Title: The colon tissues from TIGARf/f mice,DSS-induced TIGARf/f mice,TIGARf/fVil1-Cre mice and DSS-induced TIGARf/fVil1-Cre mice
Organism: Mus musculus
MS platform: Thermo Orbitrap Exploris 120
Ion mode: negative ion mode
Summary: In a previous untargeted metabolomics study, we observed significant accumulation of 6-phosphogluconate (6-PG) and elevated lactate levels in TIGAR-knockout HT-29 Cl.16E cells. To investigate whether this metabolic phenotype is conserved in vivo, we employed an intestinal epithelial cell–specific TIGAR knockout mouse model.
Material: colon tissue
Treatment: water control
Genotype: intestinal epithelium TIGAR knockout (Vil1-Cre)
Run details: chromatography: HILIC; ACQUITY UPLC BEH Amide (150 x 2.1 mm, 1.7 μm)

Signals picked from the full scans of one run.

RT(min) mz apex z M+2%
9.43 119.0170 3.1e5 - -
9.47 143.9915 4.4e5 - -
9.47 201.0255 6.1e5 - -
9.47 119.0170 3.1e5 - -
9.47 83.0251 1.6e5 - -
9.49 120.0316 3.0e5 - -
9.50 101.0244 1.5e5 - -
9.51 119.0170 3.1e5 - -
9.51 120.0316 3.0e5 - -
9.52 89.0244 2.4e5 - -
9.53 119.0170 3.4e5 - -
9.53 78.9590 2.9e5 - -
9.54 143.9915 4.4e5 - -
9.55 116.9286 3.4e5 - -
9.56 83.0251 1.6e5 - -
9.56 78.9590 2.9e5 - -
9.57 94.9806 1.6e5 - -
9.57 143.9915 4.5e5 - -
9.59 119.0170 3.1e5 - -
9.59 89.0244 2.3e5 1 -
9.61 120.0316 3.2e5 - -
9.63 119.0170 3.3e5 - -
9.64 78.9592 3.0e5 - -
9.65 120.0316 3.0e5 - -
9.65 78.9590 2.9e5 - -
9.65 116.9286 3.3e5 - -
9.65 83.0251 1.6e5 - -
9.66 143.9915 4.5e5 - -
9.69 78.9590 2.9e5 - -
9.69 89.0244 2.4e5 - -
9.71 116.9286 3.4e5 - -
9.71 119.0170 3.3e5 - -
9.71 83.0251 1.6e5 - -
9.72 143.9915 4.6e5 - -
9.72 120.0316 3.0e5 - -
9.74 83.0251 1.6e5 - -
9.75 119.0170 3.1e5 - -
9.75 120.0316 3.0e5 - -
9.76 78.9590 2.8e5 - -
9.76 94.9806 1.6e5 - -
9.77 89.0244 2.3e5 - -
9.77 78.9590 2.8e5 - -
9.79 119.0170 3.3e5 - -
9.79 96.9696 3.4e5 - -
9.79 101.0244 1.4e5 - -
9.80 116.9286 3.4e5 - -
9.81 78.9590 2.8e5 - -
9.81 89.0244 2.2e5 - -
9.82 85.0043 6.2e5 - -
9.82 116.9288 3.1e5 - -
9.83 94.9806 1.7e5 - -
9.84 73.0295 1.3e5 - -
9.84 119.0170 3.4e5 - -
9.86 94.9806 1.6e5 - -
9.87 143.9915 4.5e5 - -
9.89 143.9915 4.5e5 - -
9.90 78.9590 2.9e5 - -
9.91 78.9590 2.9e5 - -
9.92 96.9696 3.6e5 - -
9.93 89.0244 2.4e5 - -
9.94 119.9470 1.3e5 - -
9.95 143.9915 4.5e5 - -
9.97 83.0251 1.6e5 - -
10.00 83.0251 1.5e5 - -
10.02 85.0043 7.0e5 - -
10.02 143.9915 4.7e5 1 -
10.05 85.0043 5.4e5 - -
10.05 120.0316 3.1e5 - -
10.05 94.9806 1.8e5 - -
10.06 89.0244 2.4e5 - -
10.07 85.0043 5.7e5 - -
10.09 85.0043 6.1e5 - -
10.12 143.9915 4.6e5 - -
10.14 119.0170 3.2e5 - -
10.15 89.0244 2.4e5 1 -
10.17 78.9592 2.5e5 - -
10.17 83.0251 1.5e5 - -
10.18 120.0316 3.0e5 - -
10.18 94.9806 1.8e5 - -
10.19 119.0170 3.2e5 - -
10.20 89.0244 2.4e5 - -
10.21 78.9590 2.8e5 - -
10.22 89.0244 2.3e5 - -
10.25 96.9696 3.6e5 - -
10.25 116.9286 3.6e5 - -
10.26 94.9806 1.7e5 - -
10.26 78.9590 2.8e5 - -
10.27 143.9915 4.6e5 - -
10.27 119.0170 3.2e5 - -
10.27 120.0316 3.1e5 - -
10.28 78.9590 2.6e5 - -
10.30 83.0251 1.6e5 - -
10.31 85.0043 4.8e5 - -
10.31 94.9806 1.7e5 - -
10.34 116.9286 3.5e5 - -
10.34 94.9806 1.9e5 - -
10.35 143.9915 4.6e5 - -
10.35 89.0244 2.3e5 - -
10.35 89.0245 2.4e5 - -
10.36 119.0170 3.1e5 - -
10.38 96.9696 3.7e5 - -
10.38 78.9591 2.7e5 - -
10.38 119.0170 3.3e5 - -
10.40 120.0316 3.1e5 - -
10.40 143.9915 4.6e5 - -
10.43 96.9696 3.8e5 - -
10.43 116.9286 3.5e5 - -
10.43 73.0295 1.3e5 - -
10.43 78.9590 2.6e5 - -
10.44 85.0043 4.4e5 - -
10.46 119.0170 3.3e5 - -
10.46 120.0316 3.1e5 - -
10.48 96.9696 3.8e5 - -
10.48 78.9590 2.7e5 - -
10.48 83.0251 1.5e5 - -
10.49 143.9915 4.4e5 - -
10.51 143.9915 4.5e5 - -
10.51 96.9696 3.8e5 - -
10.53 94.9806 1.9e5 - -
10.53 78.9590 2.7e5 - -
10.54 94.9806 2.0e5 - -
10.55 119.0170 3.3e5 - -
10.56 78.9590 2.6e5 - -
10.57 116.9286 3.5e5 - -
10.58 89.0244 2.5e5 - -
10.58 119.0170 3.1e5 - -
10.60 94.9806 1.9e5 - -
10.62 120.0316 2.9e5 - -
10.62 89.0244 2.1e5 - -
10.62 83.0251 1.5e5 - -
10.64 89.0244 2.4e5 1 -
10.64 78.9592 2.3e5 - -
10.65 96.9696 3.8e5 - -
10.66 143.9915 4.3e5 1 -
10.66 89.0244 2.3e5 - -
10.68 89.0244 2.2e5 - -
10.69 94.9806 1.9e5 - -
10.70 83.0251 1.6e5 - -
10.71 143.9915 4.4e5 - -
10.71 89.0244 2.6e5 - -
10.72 85.0043 4.4e5 - -
10.72 94.9806 1.9e5 - -
10.74 96.9696 3.9e5 - -
10.76 78.9590 2.7e5 - -
10.77 85.0043 4.5e5 - -
10.79 94.9806 2.0e5 - -
10.80 85.0043 5.1e5 1 -
10.80 143.9915 4.4e5 - -
10.80 89.0244 2.5e5 - -
10.81 78.9590 2.6e5 - -
10.81 83.0250 1.4e5 - -
10.83 83.0251 1.5e5 - -
10.84 119.0170 3.4e5 - -
10.86 116.9286 3.3e5 - -
10.86 89.0244 2.4e5 - -
10.86 94.9806 1.9e5 - -
10.86 101.0244 1.4e5 - -
10.87 83.0251 1.6e5 - -
10.89 143.9915 4.2e5 - -
10.89 112.9859 3.8e5 - -
10.89 78.9590 2.7e5 - -
10.90 85.0043 4.3e5 - -
10.92 96.9696 4.0e5 - -
10.92 89.0244 2.5e5 - -
10.93 94.9806 2.0e5 - -
10.94 143.9915 4.1e5 - -
10.95 85.0043 4.9e5 1 -
10.95 83.0251 1.7e5 - -
10.99 94.9806 2.0e5 - -
10.99 89.0244 2.4e5 - -
11.03 83.0251 1.5e5 - -
11.03 73.0295 1.3e5 - -
11.05 120.0316 3.1e5 - -
11.05 78.9590 2.7e5 - -
11.05 89.0244 2.6e5 - -
11.06 119.0170 3.1e5 - -
11.07 94.9806 2.0e5 - -
11.07 85.0043 4.2e5 - -
11.09 143.9915 4.1e5 - -
11.11 112.9858 3.9e5 - -
11.11 93.0207 1.8e5 - -
11.11 89.0244 2.6e5 - -
11.13 85.0043 4.0e5 - -
11.13 119.0170 3.3e5 - -
11.14 116.9286 3.6e5 - -
11.15 96.9696 4.3e5 - -
11.15 83.0251 1.6e5 - -
11.16 89.0244 2.7e5 - -
11.18 119.0170 3.1e5 - -
11.18 120.0316 3.1e5 - -
11.18 94.9806 2.0e5 - -
11.20 89.0244 2.7e5 - -
11.20 78.9590 2.7e5 - -
11.21 143.9915 4.3e5 - -
11.23 85.0043 3.5e5 - -
11.24 94.9806 2.2e5 - -
11.25 116.9286 3.7e5 - -
11.26 119.0170 3.2e5 - -
11.27 89.0244 2.7e5 - -
11.27 143.9914 4.1e5 - -
11.29 83.0251 1.6e5 - -
11.29 93.0207 1.8e5 - -
11.29 118.9926 1.3e5 - -
11.31 78.9590 2.6e5 - -
11.31 143.9915 4.1e5 - -
11.31 120.0316 3.1e5 - -
11.33 143.9915 4.1e5 - -
11.34 78.9591 2.5e5 - -
11.35 118.9926 1.4e5 - -
11.36 112.9858 4.2e5 - -
11.36 85.0043 3.9e5 - -
11.36 94.9806 2.2e5 - -
11.37 73.0295 1.3e5 - -
11.38 313.9310 2.0e5 - -
11.39 118.9926 1.3e5 - -
11.39 120.0316 3.0e5 - -
11.40 78.9590 2.0e5 - -
11.40 94.9806 2.4e5 - -
11.43 166.9837 3.7e5 - -
11.45 116.9286 4.7e5 - -
11.46 272.8832 1.4e5 - -
11.47 94.9806 2.5e5 - -
11.47 118.9926 1.5e5 - -
11.47 96.9696 2.2e5 - -
11.48 85.0043 3.5e5 - -
11.49 89.0244 2.0e5 - -
11.50 116.9286 4.2e5 - -
11.55 89.0244 2.0e5 - -
11.55 223.0283 1.8e5 - -
11.56 120.0316 3.0e5 - -
11.57 417.3218 1.8e5 1 -
11.57 143.9915 4.4e5 - -
11.57 85.0043 3.8e5 - -
11.57 116.9725 1.6e5 - -
11.58 119.9470 1.6e5 - -
11.58 305.0231 1.8e5 - -
11.58 73.0295 1.4e5 - -
11.60 143.9915 4.4e5 - -
11.61 85.0043 3.4e5 - -
11.63 120.0316 2.7e5 - -
11.64 116.9728 1.5e5 - -
11.64 73.0295 1.5e5 - -
11.65 85.0043 3.4e5 1 -
11.66 143.9915 4.4e5 - -
11.66 120.0316 3.1e5 - -
11.66 410.9869 1.4e5 - -
11.67 85.0043 3.7e5 - -
11.67 223.0200 1.5e5 - -
11.68 101.0608 1.4e5 - -
11.69 73.0295 1.5e5 - -
11.74 101.0608 1.4e5 - -
11.75 143.9914 3.9e5 - -
11.76 101.0608 1.5e5 - -
11.76 85.0043 4.1e5 - -
11.78 143.9915 4.0e5 - -
11.78 101.0608 1.5e5 - -
11.79 94.9806 2.6e5 - -
11.79 93.0207 1.8e5 - -
11.81 73.0295 1.5e5 - -
11.82 116.9725 1.5e5 - -
11.83 328.9843 1.5e5 - -
11.83 73.0295 1.5e5 - -
11.85 246.9812 1.9e5 - -
11.87 85.0043 4.6e5 1 -
11.90 94.9806 3.0e5 - -
11.90 101.0608 1.6e5 - -
11.90 613.4625 4.4e5 1 12
11.91 85.0043 4.2e5 - -
11.94 120.0316 3.0e5 - -
11.96 85.0043 7.3e5 1 -
12.01 85.0043 4.9e5 - -
12.06 85.0043 4.6e5 - -
12.06 119.9470 2.5e5 - -
12.07 655.5518 1.6e5 1 13
12.08 94.9806 4.5e5 - -
12.08 120.0316 3.1e5 - -
12.09 76.9700 1.6e5 - -
12.10 93.0207 1.8e5 - -
12.10 85.0043 5.3e5 - -
12.12 94.9806 4.9e5 - -
12.14 85.0043 5.1e5 - -
12.18 120.0316 3.3e5 - -
12.19 94.9806 5.1e5 - -
12.19 73.0295 1.9e5 - -
12.21 120.0316 3.4e5 - -
12.21 119.9470 2.6e5 - -
12.21 85.0043 7.9e5 - -
12.22 135.0201 1.9e5 - -
12.22 116.9286 5.5e5 - -
12.23 76.9700 1.8e5 - -
12.24 94.9806 5.0e5 - -
12.24 120.0316 3.2e5 1 -
12.24 243.8993 2.1e5 - -
12.25 93.0207 1.9e5 - -
12.25 212.0751 3.2e5 - -
12.25 119.9470 2.7e5 - -
12.26 101.0608 2.5e5 1 -
12.26 120.0316 3.2e5 - -
12.27 73.0295 2.3e5 - -
12.28 85.0043 5.7e5 - -
12.28 94.9806 5.5e5 - -
12.29 168.9894 9.1e5 - -
12.29 119.0170 5.1e5 - -
12.29 120.0316 3.2e5 - -
12.29 242.9853 2.3e5 - -
12.29 119.9470 2.8e5 - -
12.29 93.0207 2.0e5 - -
12.32 94.9806 5.4e5 - -
12.33 85.0043 8.4e5 - -
12.33 120.0316 3.3e5 - -
12.34 116.9286 6.0e5 - -
12.36 73.0295 2.8e5 - -
12.36 94.9806 5.8e5 - -
12.37 161.9136 1.8e5 - -
12.38 120.0316 3.4e5 - -
12.39 119.9470 3.1e5 - -
12.39 85.0043 6.1e5 - -
12.39 374.8793 1.9e5 - -
12.40 120.0316 3.2e5 - -
12.41 85.0043 6.7e5 - -
12.42 119.9470 3.4e5 - -
12.44 101.0608 3.0e5 - -
12.45 119.9470 3.2e5 - -
12.45 160.9355 1.4e5 - -
12.50 156.9441 1.4e5 - -
12.50 417.8722 2.9e5 - -
12.51 85.0043 6.0e5 - -
12.51 486.8760 3.9e5 - -
12.51 178.9837 3.5e5 - -
12.51 310.9020 3.5e5 - -
12.51 502.8500 3.1e5 - -
12.51 672.8052 1.9e5 - -
12.51 221.0307 4.1e5 - -
12.51 587.8277 3.0e5 - -
12.51 356.9200 1.6e5 - -
12.52 571.8538 2.8e5 - -
12.52 182.9641 2.2e5 - -
12.52 416.8865 1.6e5 - -
12.52 258.9577 3.4e5 - -
12.52 274.9716 2.1e5 - -
12.52 392.8503 2.0e5 - -
12.52 173.9575 1.9e5 - -
12.53 231.9435 8.7e5 - -
12.53 76.9700 7.1e5 - -
12.53 233.9242 6.2e5 1 -
12.53 401.8982 5.4e5 - -
12.53 234.9215 5.0e5 - -
12.53 299.0081 4.7e5 - -
12.53 278.9432 2.4e5 - -
12.53 155.9470 2.1e5 - -
12.53 174.9544 1.7e5 - -
12.53 198.9908 1.4e5 - -
12.53 316.9209 3.2e5 - -
12.53 434.8609 1.8e5 - -
12.53 334.9385 6.0e5 - -
12.53 166.9838 1.8e5 - -
12.53 280.9974 1.5e5 - -
12.54 95.9802 1.4e5 - -
12.54 254.9066 5.1e5 - -
12.55 338.9635 5.4e5 - -
12.55 294.8880 2.4e5 - -
12.55 257.9602 4.2e5 - -
12.56 194.9398 1.3e5 - -
12.56 315.9274 1.4e5 - -
12.58 374.8940 4.0e5 - -
12.58 314.8734 2.9e5 - -
12.58 176.9837 1.7e5 - -
12.59 293.8910 3.5e5 1 -
12.59 335.9381 1.4e5 - -
12.59 197.9934 1.4e5 - -
12.60 85.0043 9.0e5 - -
12.61 398.9305 2.3e5 - -
12.61 332.8841 1.9e5 - -
12.65 201.0201 1.7e5 - -
12.65 112.9856 5.9e5 - -
12.66 73.0295 6.3e5 - -
12.68 379.2960 2.3e5 - -
12.69 73.0295 7.3e5 - -
12.69 155.0018 2.3e5 - -
12.69 76.9700 5.4e5 - -
12.69 224.0565 1.6e5 - -
12.70 112.9857 5.4e5 - -
12.70 73.0295 7.8e5 - -
12.71 435.3589 4.1e5 - -
12.71 309.1741 3.0e5 - -
12.72 76.9700 5.2e5 - -
12.72 255.1239 2.1e5 - -
12.72 166.0622 1.7e5 - -
12.73 146.9262 1.4e5 - -
12.75 85.0043 8.5e5 - -
12.75 340.2022 5.2e5 - -
12.75 399.2173 1.8e5 - -
12.76 112.9856 5.4e5 - -
12.76 337.2056 2.3e5 - -
12.78 101.0608 3.9e5 - -
12.78 76.9700 4.7e5 - -
12.81 76.9700 4.5e5 - -
12.81 236.1054 1.9e5 - -
12.81 294.1795 1.7e5 - -
12.81 276.0296 2.6e5 - -
